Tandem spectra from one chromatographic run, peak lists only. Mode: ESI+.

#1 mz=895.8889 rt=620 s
88.0767:153 549.4807:278 550.4863:407 573.4865:253 587.5018:959 589.5142:999 591.5312:172 599.5148:181 601.5185:995 615.5366:205 622.4957:145 623.4956:128 624.5101:176 712.6309:194 827.7047:149 836.6229:285 869.7460:129 878.7297:170

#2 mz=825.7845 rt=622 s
523.4652:28 524.4709:111 525.4753:173 526.4764:128 549.4860:108 550.4889:517 551.4930:999 552.4973:920 553.5076:352 554.5096:305 578.5204:90 579.5215:206 580.5260:198 808.7360:26

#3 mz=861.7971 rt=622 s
549.4833:97 561.4859:494 562.4894:943 563.5029:440 564.5051:802 574.4905:179 575.4986:582 576.5054:999 577.5129:120 587.5013:223 588.5040:565 589.5148:398 590.5204:775 601.5155:188 602.5190:447 603.5297:102 604.5363:100 844.7444:255

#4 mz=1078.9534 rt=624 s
195.0356:43 264.2684:48 614.6187:54 632.6304:148 650.6404:20 1060.9430:999 1078.9459:673

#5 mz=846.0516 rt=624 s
184.0749:916 185.0776:92 185.0923:53 237.2194:42 313.2812:54 547.4732:556 549.4823:571 549.5326:95 573.4798:713 574.4849:190 574.4985:55 575.5004:999 575.5441:73 648.6248:90 661.6105:217 787.6502:57 810.6597:125 828.7291:116

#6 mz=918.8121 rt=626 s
59.0638:18 88.0776:91 575.4985:18 601.5126:6 603.5313:6 612.8836:18 613.8906:204 614.8936:55 857.7563:6 918.8110:999

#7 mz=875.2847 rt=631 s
263.2373:28 265.2528:35 339.2893:24 573.4847:23 575.4989:999 576.5037:424 577.5142:569 578.5192:230 601.5149:663 602.5204:280 603.5306:470 604.5354:199 857.7550:84 858.7578:71

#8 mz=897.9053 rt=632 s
247.2455:81 265.2520:103 339.2907:98 551.4920:171 552.5048:100 575.5043:583 576.5101:238 589.5143:999 591.5285:626 600.5087:104 601.5190:650 603.5299:993 615.5300:270 617.5458:614 624.5035:168 838.5818:81 880.7387:146 888.8085:82

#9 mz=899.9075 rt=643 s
184.0729:133 263.2363:41 552.5109:32 577.5211:54 578.5134:160 599.5019:465 600.5042:786 601.5144:526 602.5202:999 603.5295:127 604.5338:187 626.5335:60 628.5356:41 882.7571:506

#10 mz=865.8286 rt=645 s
549.4841:25 550.4889:49 551.5003:72 552.5049:125 563.5023:54 564.5040:111 565.5176:349 566.5204:639 577.5175:389 578.5203:746 580.5337:42 591.5327:481 592.5358:999 594.5485:49 605.5491:25 606.5514:62 848.7803:29 863.0226:25

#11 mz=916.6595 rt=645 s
265.2527:29 589.5175:97 591.5298:21 601.5168:154 603.5312:703 615.5444:26 617.5460:999 619.5626:160 629.5472:34 631.5632:69 645.5773:25 899.8008:123 913.8857:22

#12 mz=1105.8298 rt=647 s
116.9687:42 195.0361:942 911.7831:31 1105.8273:999

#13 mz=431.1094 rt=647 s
116.9684:172 134.9792:33 195.0360:715 237.0831:999 431.1119:75

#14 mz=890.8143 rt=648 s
265.2519:36 563.4995:38 575.4996:174 577.5142:550 589.5154:160 591.5284:999 593.5428:108 603.5295:670 605.5461:122 617.5451:594 619.5616:120 873.7809:91 887.9526:37 890.8051:762

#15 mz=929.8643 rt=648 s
578.5178:57 600.4992:38 601.5145:324 602.5182:569 603.5306:215 604.5329:372 605.5456:96 606.5485:167 627.5333:49 628.5349:116 629.5454:535 630.5488:999 631.5623:274 632.5646:538 656.5636:68 894.7918:52 912.8027:363 926.8274:59

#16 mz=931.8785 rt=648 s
59.0633:37 601.5134:21 602.5178:65 603.5299:359 604.5338:552 605.5411:50 606.5421:54 629.5441:46 630.5500:118 631.5591:570 632.5645:999 633.5693:80 634.5729:54 873.7037:23 896.7979:20 914.8132:130

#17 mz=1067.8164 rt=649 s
116.9687:48 184.0726:55 195.0358:854 872.7086:77 873.7088:639 909.7742:65 1049.9933:27 1067.8024:999

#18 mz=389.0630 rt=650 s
116.9681:264 134.9785:39 195.0360:999 371.0542:198 389.0627:60

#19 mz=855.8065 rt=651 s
551.5013:25 552.5023:90 553.5082:193 554.5104:139 575.5020:14 577.5169:14 579.5336:47 580.5385:186 581.5421:368 582.5402:302 599.4935:11 609.5760:8 855.8044:999

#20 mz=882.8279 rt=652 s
551.4973:15 552.5017:9 553.5073:9 554.5103:7 577.5212:9 578.5189:43 579.5233:131 580.5286:166 581.5345:142 582.5390:109 583.5453:54 605.5555:9 606.5493:37 607.5551:94 608.5580:145 609.5596:107 865.7906:10 882.8192:999

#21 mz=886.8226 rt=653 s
184.0732:167 483.3839:29 537.5238:103 563.5411:57 587.5353:686 589.5505:999 591.5679:48 599.5028:26 601.5145:230 603.5314:51 604.5352:26 613.5529:76 615.5670:38 627.5289:52 629.5450:23 869.7931:325 883.7673:71

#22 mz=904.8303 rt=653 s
265.2523:80 339.2889:44 341.3039:31 575.5009:161 577.5132:494 603.5281:839 604.5490:74 605.5427:999 606.5837:62 606.9533:66 607.1581:94 607.3535:55 607.5507:143 631.5594:512 633.5790:130 887.8002:215 901.9280:73 904.8212:534

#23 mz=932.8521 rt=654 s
576.5022:34 577.5078:32 602.5186:68 603.5300:295 604.5342:613 605.5372:615 606.5496:26 630.5490:61 631.5610:393 632.5645:861 633.5676:881 634.5840:88 635.5857:97 659.5857:31 661.5994:29 915.8230:182 929.8546:39 932.8450:999

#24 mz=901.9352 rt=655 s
184.0731:70 579.5289:78 601.5162:486 602.5208:999 603.5306:256 604.5350:456 866.7594:29 884.7737:172 898.9069:20

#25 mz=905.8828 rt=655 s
265.2521:52 266.2556:27 575.5013:61 576.5040:100 577.5161:258 578.5186:388 603.5297:584 604.5330:783 605.5439:776 606.5472:999 607.5690:60 608.5626:109 631.5627:242 632.5651:450 633.5800:30 634.5809:75 888.8052:155 902.9247:66

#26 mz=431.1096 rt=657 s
116.9685:180 134.9794:37 195.0361:748 237.0835:999 431.1131:60

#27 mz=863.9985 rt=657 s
563.5362:550 564.5411:999 576.5045:21 577.5171:94 578.5175:190 589.5514:305 590.5568:695 591.5673:22 592.5723:67 603.5276:32 604.5373:87 605.5390:30 606.5411:33 846.7946:243

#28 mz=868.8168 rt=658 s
253.2527:21 579.5310:462 580.5332:993 581.5361:999 866.0200:21 868.8140:687

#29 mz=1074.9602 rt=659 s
519.4435:32 521.4552:57 523.4693:30 545.4527:39 547.4714:180 549.4860:230 551.5034:56 573.4842:35 575.5022:98 577.5178:83 775.6771:78 801.6909:195 803.7119:65 829.7253:42 880.7410:77 997.7958:33 1057.9336:44 1074.9563:999

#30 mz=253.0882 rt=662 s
59.0633:496 88.9374:32 114.9524:34 116.9685:850 134.9779:72 152.9884:31 195.0368:999 253.0905:101

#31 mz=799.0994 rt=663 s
217.0177:606 393.0353:36 411.0467:999 587.0610:41 605.0723:318 799.0991:162

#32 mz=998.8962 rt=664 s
59.0631:23 195.0354:77 601.5167:26 603.5257:18 641.5120:16 642.5239:13 645.5800:31 647.5928:38 671.5954:13 699.6049:37 700.6308:42 701.6361:29 913.8039:128 938.8186:99 940.8239:20 981.8629:50 995.6451:16 998.8940:999

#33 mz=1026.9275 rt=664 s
88.0758:8 100.1134:33 111.0934:11 116.9660:9 195.0354:188 196.0427:24 633.9223:9 633.9472:7 634.9322:48 635.9509:9 790.8750:99 832.6407:10 832.6995:8 938.8447:9 941.8198:9 966.8607:12 968.8058:11 1026.9283:999

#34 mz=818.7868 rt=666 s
184.0730:163 519.4399:90 519.5150:49 521.4498:89 521.5272:68 545.4583:36 545.5339:32 547.4688:999 547.5416:183 573.4837:83 573.5613:36 575.4953:38 575.5096:32 633.5789:177 703.6490:51 760.5776:206 801.6766:27 818.7950:200

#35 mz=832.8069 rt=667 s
184.0696:21 505.4984:25 533.4534:17 533.5269:348 535.5406:44 547.5341:21 559.5481:94 561.4814:50 561.5592:528 575.4983:20 575.5747:33 587.5751:29 647.5900:37 691.6465:30 717.6727:61 815.7214:19 815.7874:46 832.8027:999

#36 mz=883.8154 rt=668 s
535.5430:58 536.5458:97 552.5004:10 553.5073:12 554.5199:12 561.5640:12 562.5685:15 579.5218:33 580.5348:100 581.5398:208 582.5411:142 601.5153:12 607.5630:14 608.5663:65 609.5688:129 610.5684:126 866.8024:53 883.8249:999

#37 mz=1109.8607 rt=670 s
116.9682:47 195.0359:999 253.0880:21 873.7094:32 1109.8481:435

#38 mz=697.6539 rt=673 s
59.0625:419 195.0312:23 398.3775:21 577.5048:93 577.5314:38 580.5290:42 582.5414:235 599.4910:191 599.5292:52 600.4648:21 615.4898:20 637.3162:18 639.4486:18 662.6025:18 680.4072:57 680.4940:41 680.5436:27 697.6539:999

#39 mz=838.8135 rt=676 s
523.4714:31 537.5229:134 551.5015:146 564.5085:24 565.5502:999 579.5390:67 593.5812:133 626.9877:31 655.6213:52 779.5434:25 779.6020:90 779.6353:22 821.7889:107

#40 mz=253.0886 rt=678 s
59.0631:465 88.9373:30 114.9515:25 116.9684:778 134.9786:61 152.9882:30 195.0357:999 253.0885:101

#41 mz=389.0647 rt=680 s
116.9680:291 134.9781:38 152.9889:20 195.0360:999 329.0073:21 371.0543:202 389.0648:63

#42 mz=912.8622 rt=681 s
59.0605:14 184.0760:10 543.3068:16 561.5739:12 562.5595:18 563.5779:22 599.4967:10 607.5788:12 608.5635:107 609.5677:298 610.5743:437 611.5756:266 825.5392:14 825.5851:49 827.6974:14 854.7040:12 895.7995:35 912.8685:999

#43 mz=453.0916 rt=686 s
217.0174:333 259.0638:999 371.1598:28 392.9763:23 453.0915:300

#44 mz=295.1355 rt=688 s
116.9679:598 134.9776:74 152.9876:30 195.0353:999 196.0390:58 237.0827:957 295.1369:35

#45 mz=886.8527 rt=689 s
184.0737:72 559.5478:26 561.5569:27 587.4996:21 587.5726:413 589.5209:48 589.5904:549 599.4941:20 601.5159:50 613.6039:15 615.6089:84 826.5805:48 856.7072:22 869.8322:77 881.7034:20 881.7455:55 881.7943:15 886.8519:999

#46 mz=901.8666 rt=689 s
184.0729:34 601.5147:536 602.5211:999 603.5297:259 604.5351:502 884.7667:159 898.8781:20

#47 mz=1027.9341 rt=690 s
59.0630:29 116.9704:14 195.0363:129 196.0386:20 573.4886:15 601.5251:25 675.6175:41 728.6507:17 728.6685:22 729.6537:21 730.6629:17 730.6894:40 756.6932:14 881.7746:15 983.9828:11 1010.8754:15 1010.9108:25 1027.9305:999

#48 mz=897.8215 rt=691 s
184.0770:7 207.9989:21 575.5157:10 576.5043:10 593.5850:6 598.5068:10 599.4975:11 600.5059:23 602.5101:6 626.5172:6 690.6362:15 712.6279:8 809.6119:7 810.6046:12 837.6885:19 880.7079:8 880.7429:17 897.8160:999

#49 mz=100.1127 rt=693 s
53.0418:38 55.0573:999 83.0872:742 100.1139:532

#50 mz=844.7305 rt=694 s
184.0724:654 545.4526:95 547.4666:448 549.4828:92 571.4708:74 573.4821:999 599.4961:58 659.5920:214 827.6846:44 827.7065:60

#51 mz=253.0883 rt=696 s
59.0634:445 88.9383:25 114.9525:33 116.9686:769 134.9791:62 152.9895:28 195.0365:999 253.0894:100

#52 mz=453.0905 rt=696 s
217.0170:297 259.0640:999 453.0920:238

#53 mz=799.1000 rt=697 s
217.0181:611 393.0367:33 411.0461:999 587.0648:36 605.0701:362 799.0976:191

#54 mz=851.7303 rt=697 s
550.4819:33 551.4997:217 552.5029:408 575.4951:32 576.5039:25 577.5145:498 578.5201:999 579.5298:37 580.5271:41 597.4852:49 848.9775:35

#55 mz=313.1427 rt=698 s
59.0627:64 91.0551:879 105.0280:147 119.0807:39 149.0237:999 187.0365:77 205.0839:269 226.9903:79 239.0694:53 255.0964:84 269.0323:189 278.2274:52 284.0940:50 295.0907:114 296.2089:59 296.2415:39 296.2658:31 313.1440:238

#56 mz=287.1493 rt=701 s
59.0624:257 104.9935:388 106.9656:203 113.0615:726 116.9678:909 152.9565:219 185.9858:281 194.9984:309 203.1403:350 227.0823:311 251.1718:187 252.2033:999 252.9850:375 257.1267:189 269.9446:194 270.2154:355 270.2438:404 270.2762:986

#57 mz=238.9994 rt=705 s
59.0518:36 77.0391:21 80.9473:41 88.9382:28 100.9723:24 105.0343:106 114.9517:29 116.9682:517 117.9729:185 118.9728:19 135.9832:21 136.9885:19 163.0753:207 180.9765:73 195.0362:35 196.0392:102 197.0409:401 238.9996:999

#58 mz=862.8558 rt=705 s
519.5150:26 533.5280:175 535.5449:31 547.5422:28 561.5601:21 563.5018:51 563.5747:241 575.5010:18 575.5740:20 577.5167:24 577.5906:18 589.5187:29 589.5897:266 591.6057:622 603.5317:16 603.6089:16 845.8329:20 862.8539:999

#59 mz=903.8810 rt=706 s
602.5231:31 603.5326:499 604.5366:999 605.5468:24 606.5481:29 886.7892:57

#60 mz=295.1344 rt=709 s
116.9680:586 134.9782:65 152.9890:26 195.0357:999 196.0402:60 237.0827:985 295.1365:41

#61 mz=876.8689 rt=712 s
533.5281:43 547.5461:31 575.5009:51 576.5026:88 577.5165:999 577.5858:57 578.5181:27 579.5256:38 589.5900:22 602.5202:26 603.5322:568 603.6041:35 604.5366:35 605.5397:56 605.6203:159 691.6480:70 859.7689:38

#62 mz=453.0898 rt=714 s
217.0173:306 259.0645:999 453.0921:309

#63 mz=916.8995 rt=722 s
59.0625:138 533.5246:22 559.5460:23 561.5583:171 573.5610:32 575.5766:50 587.5739:31 589.5895:72 603.5347:34 617.5453:55 617.6232:509 631.6427:43 643.6374:16 645.6523:275 829.5657:28 858.6909:32 899.8788:52 916.8975:999

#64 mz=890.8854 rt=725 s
59.0631:39 533.5276:78 535.5411:21 547.5414:77 561.5601:141 563.5681:20 575.5745:30 589.5893:20 591.5317:57 591.6053:259 603.5328:30 603.6041:26 605.6193:56 617.6206:120 619.6358:387 803.5547:43 873.8395:17 890.8826:999

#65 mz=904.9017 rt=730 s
547.5427:52 549.5551:41 561.5579:152 575.5729:113 577.5157:76 589.5920:31 603.5316:357 604.5334:576 605.5414:999 605.6191:242 617.6197:73 619.6346:39 631.5606:60 631.6361:86 633.6506:130 645.6556:27 887.7935:58 887.8705:30

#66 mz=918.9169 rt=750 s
59.0627:141 88.0768:34 533.5250:54 547.5413:48 561.5581:186 563.5757:32 575.5737:247 589.5894:138 591.6053:33 603.6039:31 619.5562:38 619.6360:305 633.6530:32 645.6514:56 647.6682:252 831.5823:403 901.8881:36 918.9142:999

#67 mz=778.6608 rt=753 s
193.0162:42 209.0101:23 221.0477:214 237.0421:56 389.3051:40 461.2951:61 473.3275:295 489.3203:28 491.3381:66 605.5413:62 637.5586:31 663.6184:238 725.6049:92 731.5742:26 743.6187:999 761.6260:132 778.6533:842

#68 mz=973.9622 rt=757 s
59.0628:74 88.0764:56 184.0724:15 195.0351:8 689.6407:105 809.6405:12 826.5756:38 848.5363:11 866.6616:9 874.6406:60 874.6859:29 913.5708:19 913.6011:40 913.6355:12 973.9553:999

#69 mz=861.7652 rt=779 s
59.0627:69 562.4852:47 563.4948:13 564.5058:23 576.4968:27 578.5167:15 588.5090:15 590.5150:21 590.5369:17 602.5290:16 605.2853:14 675.6127:15 675.6341:31 676.6296:563 689.6537:15 762.6080:13 844.7415:22 861.7598:999

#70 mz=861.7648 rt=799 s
59.0628:57 562.4943:26 564.5098:25 575.4954:14 576.5046:29 590.5208:16 675.6276:49 676.6297:595 801.4377:12 844.6426:14 861.7617:999

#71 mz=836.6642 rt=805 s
184.0749:11 537.4850:20 549.4854:12 563.5018:43 565.5207:19 577.5187:22 651.5327:55 652.5977:13 653.6011:73 716.4614:9 749.4927:27 773.5280:19 776.6058:7 777.5898:148 836.6660:999

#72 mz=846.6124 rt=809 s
184.0733:49 547.4695:196 549.4852:133 573.4856:142 575.5013:462 601.5167:29 661.6101:999 788.6146:49 829.7205:38 846.6220:563

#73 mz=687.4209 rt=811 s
89.0604:173 133.0855:430 177.1100:231 195.0353:191 217.0162:124 221.1376:187 239.0010:714 393.0327:146 430.0930:152 431.0910:218 432.0854:142 433.0225:535 609.0490:544 627.0533:500 627.2466:105 670.3860:109 670.4177:122 678.9200:999

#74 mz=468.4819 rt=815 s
72.0831:9 380.3881:291 394.4020:28 397.4150:34 451.4618:179 468.4876:999

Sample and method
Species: Mus musculus
Method: QTOF positive mode
Genotype: db/+ heterozygote
Material: sciatic nerve
Treatment: control diet
Time: 36 weeks of age
Strain: BL6 (C57BL/6J)
Project: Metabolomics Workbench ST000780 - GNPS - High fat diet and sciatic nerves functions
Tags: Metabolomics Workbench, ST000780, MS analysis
